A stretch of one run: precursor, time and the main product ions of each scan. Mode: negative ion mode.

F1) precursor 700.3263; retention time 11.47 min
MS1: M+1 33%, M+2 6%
large [over 15%]: 641.573 / 476.275 / 313.293 / 312.292 / 305.003
small [up to 15%]: 654.601 / 642.585 / 642.575 / 641.545 / 540.273 / 516.298 / 497.283 / 496.282 / 478.267 / 456.269 / 426.280 / 264.992 / 126.904

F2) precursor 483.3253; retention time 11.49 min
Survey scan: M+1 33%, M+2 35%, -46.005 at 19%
large [over 15%]: 185.062

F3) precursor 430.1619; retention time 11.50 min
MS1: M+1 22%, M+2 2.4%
large [over 15%]: 430.162
small [up to 15%]: 365.167 / 232.938 / 126.905

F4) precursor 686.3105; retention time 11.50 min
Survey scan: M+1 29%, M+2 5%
large [over 15%]: 641.574 / 391.019 / 313.298 / 312.292 / 211.090

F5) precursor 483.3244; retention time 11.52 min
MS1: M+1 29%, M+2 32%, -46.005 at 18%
large [over 15%]: 186.064 / 185.060

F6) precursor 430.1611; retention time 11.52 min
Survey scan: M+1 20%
large [over 15%]: 430.162
small [up to 15%]: 366.161 / 365.168 / 126.905

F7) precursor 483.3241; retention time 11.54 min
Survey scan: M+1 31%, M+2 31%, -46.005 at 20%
large [over 15%]: 186.064 / 185.062 / 184.670

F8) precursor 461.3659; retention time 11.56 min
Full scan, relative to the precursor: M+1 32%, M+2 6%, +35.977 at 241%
large [over 15%]: 461.369 / 419.356 / 419.341 / 395.128 / 149.094 / 137.060

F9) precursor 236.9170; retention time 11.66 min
large [over 15%]: 216.913

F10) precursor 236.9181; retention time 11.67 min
large [over 15%]: 218.905 / 216.911

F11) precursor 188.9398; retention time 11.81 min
large [over 15%]: 126.905
small [up to 15%]: 188.936 / 126.842

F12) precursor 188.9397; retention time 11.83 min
large [over 15%]: 126.905

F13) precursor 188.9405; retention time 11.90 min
large [over 15%]: 126.906

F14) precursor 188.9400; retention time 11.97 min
large [over 15%]: 126.905
small [up to 15%]: 108.552

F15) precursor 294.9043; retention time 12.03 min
large [over 15%]: 188.939
small [up to 15%]: 206.951 / 128.218

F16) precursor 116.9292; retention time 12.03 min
large [over 15%]: 116.929 / 100.926

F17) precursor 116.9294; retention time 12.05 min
large [over 15%]: 116.929

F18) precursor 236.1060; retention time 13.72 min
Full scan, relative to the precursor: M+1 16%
large [over 15%]: 148.054

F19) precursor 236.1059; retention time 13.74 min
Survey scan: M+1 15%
large [over 15%]: 177.093

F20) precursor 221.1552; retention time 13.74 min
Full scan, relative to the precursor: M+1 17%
large [over 15%]: 221.158 / 174.070

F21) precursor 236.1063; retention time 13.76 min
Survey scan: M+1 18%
large [over 15%]: 236.105

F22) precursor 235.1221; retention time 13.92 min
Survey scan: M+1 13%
large [over 15%]: 177.093

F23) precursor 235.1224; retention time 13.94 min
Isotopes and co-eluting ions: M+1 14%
large [over 15%]: 235.125 / 207.141 / 177.092

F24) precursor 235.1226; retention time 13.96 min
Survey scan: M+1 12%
large [over 15%]: 177.093

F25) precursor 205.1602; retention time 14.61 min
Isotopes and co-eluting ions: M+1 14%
large [over 15%]: 205.160
small [up to 15%]: 189.145

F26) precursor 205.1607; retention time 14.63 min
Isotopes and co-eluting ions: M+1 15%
large [over 15%]: 205.161
small [up to 15%]: 189.133

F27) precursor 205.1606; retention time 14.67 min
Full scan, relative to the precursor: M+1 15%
large [over 15%]: 205.160

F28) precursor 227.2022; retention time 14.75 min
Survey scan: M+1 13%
large [over 15%]: 227.202 / 188.939

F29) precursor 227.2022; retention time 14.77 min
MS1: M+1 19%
large [over 15%]: 227.202 / 188.941

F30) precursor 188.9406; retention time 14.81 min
large [over 15%]: 126.906

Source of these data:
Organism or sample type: Asparagopsis taxiformis
Instrument: Bruker timsTOF
This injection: time: Spring; sampling year: 2023; material: gametophyte thalli; temp: 22
Project: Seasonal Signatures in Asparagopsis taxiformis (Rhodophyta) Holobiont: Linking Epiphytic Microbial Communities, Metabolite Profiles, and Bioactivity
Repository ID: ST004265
